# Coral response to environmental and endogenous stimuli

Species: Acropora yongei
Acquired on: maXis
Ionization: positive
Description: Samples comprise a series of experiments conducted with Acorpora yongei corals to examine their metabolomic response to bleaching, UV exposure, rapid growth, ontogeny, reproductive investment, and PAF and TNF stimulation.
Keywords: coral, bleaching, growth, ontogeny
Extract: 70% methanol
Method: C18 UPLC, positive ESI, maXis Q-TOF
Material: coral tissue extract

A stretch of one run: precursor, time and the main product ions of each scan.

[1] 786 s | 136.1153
strong (>30%): 120.0944 121.1024
medium (5-30%): 91.0636 92.0622 93.0674 106.0772 107.0875 119.0825 122.1058 134.1120
weak (<5%): 104.0650 108.0970 109.0987 117.0659

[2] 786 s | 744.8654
strong (>30%): 200.9751 226.9762 336.9653 404.9628
medium (5-30%): 90.9892 158.9864 268.9707 271.0039 362.9761 406.9781 430.9608 446.9425 472.9554 545.0866

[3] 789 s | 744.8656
strong (>30%): 200.9518 226.9490 336.9253 404.9128
medium (5-30%): 158.9668 268.9372 337.9362 362.9251 378.9070 430.9083 447.8962 472.8988 514.9017 566.8777

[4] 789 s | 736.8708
strong (>30%): 226.9510 362.9228 430.9088 566.8958
medium (5-30%): 158.9654 294.9405 302.2092 363.9245 381.2988 382.2937 498.8956 567.8916 634.8766 702.8589

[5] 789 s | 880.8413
strong (>30%): 158.9656 226.9532 336.9230 404.9159 472.8936
medium (5-30%): 106.9517 200.9453 362.9241 430.9076 498.8849 540.8821 542.8800 608.8756 816.5804

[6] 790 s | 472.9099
strong (>30%): 200.9538
medium (5-30%): 135.0023 156.9893 158.9647 174.9487 174.9689 226.9522 238.8896 262.9164 272.9396 306.9239 310.9220 471.2382 471.3221

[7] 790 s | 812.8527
strong (>30%): 158.9656 226.9524 227.9491 336.9229 362.9192 404.9154 430.9095 472.9032 757.5018
medium (5-30%): 200.9497 402.8777 563.2460 582.8719 747.7675

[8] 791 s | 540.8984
strong (>30%): 200.9545
medium (5-30%): 158.9674 174.9565 201.9566 205.0882 226.9536 247.1303 263.9092 266.9176 277.1755 292.9048 440.8984 470.8601 486.8424

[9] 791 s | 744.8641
strong (>30%): 200.9507 226.9525 336.9305 404.9161 650.8602
medium (5-30%): 158.9644 244.9296 332.9501 360.8759 362.9239 388.8587 430.9238 472.9014 484.8465

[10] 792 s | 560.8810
strong (>30%): 220.9328 288.9223
medium (5-30%): 135.0584 158.9586 222.9640 226.9531 278.8911 280.9088 289.9286 294.1740 352.9144 361.8611 448.0774 524.8328

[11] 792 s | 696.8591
strong (>30%): 226.9512 288.9249 424.8973
medium (5-30%): 158.9664 200.9479 220.9419 224.9326 244.9732 278.8978 356.9173 434.9055 460.8817 492.8923 502.8849

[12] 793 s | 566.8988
strong (>30%): 158.9647 226.9522
medium (5-30%): 227.9557 266.9015 292.8821 298.8949 298.9306 316.9123 348.9213 351.8867 357.9343 428.8594 468.8626 510.8431

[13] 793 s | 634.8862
strong (>30%): 158.9669 226.9533 362.9211
medium (5-30%): 288.9255 290.9195 292.9163 324.8925 348.9771 350.8832 400.8843 428.8008 444.8979 494.8358 564.8344

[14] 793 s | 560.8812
strong (>30%): 158.9658 220.9374 226.9559 288.9240
medium (5-30%): 220.8707 221.9376 262.9190 283.1512 308.9051 346.8760 360.9130 362.8647 382.8498 458.8370

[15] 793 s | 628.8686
strong (>30%): 220.9341 226.9498 288.9227
medium (5-30%): 133.9826 158.9635 262.9344 289.9198 344.8715 356.9233 357.9209 405.3156 422.8370 424.9134 454.8640

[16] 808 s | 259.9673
strong (>30%): 200.9266 218.9375
medium (5-30%): 101.9532 115.9597 164.9275 174.9926 198.9133 202.9497 212.9186 216.9296 224.9436 234.9349 234.9604 236.9512

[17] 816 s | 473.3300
strong (>30%): 200.0625 202.0584 473.3244
medium (5-30%): 160.0096 207.0721 208.0820 223.0661 226.0939 335.3370 362.8820 372.8635 375.8400 380.8181 427.3535

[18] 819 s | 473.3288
strong (>30%): 200.0613 223.0681 473.3244
medium (5-30%): 149.0512 204.9849 211.9442 242.9270 312.8553 335.8335 337.3890 340.9919 358.8752 391.8378 393.8672

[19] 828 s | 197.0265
strong (>30%): 138.9533 156.9645 174.9727
medium (5-30%): 113.9711 122.9490 140.9568 145.9421 148.9781 152.9513 160.9061 175.9698 176.9763 185.0424 186.9396
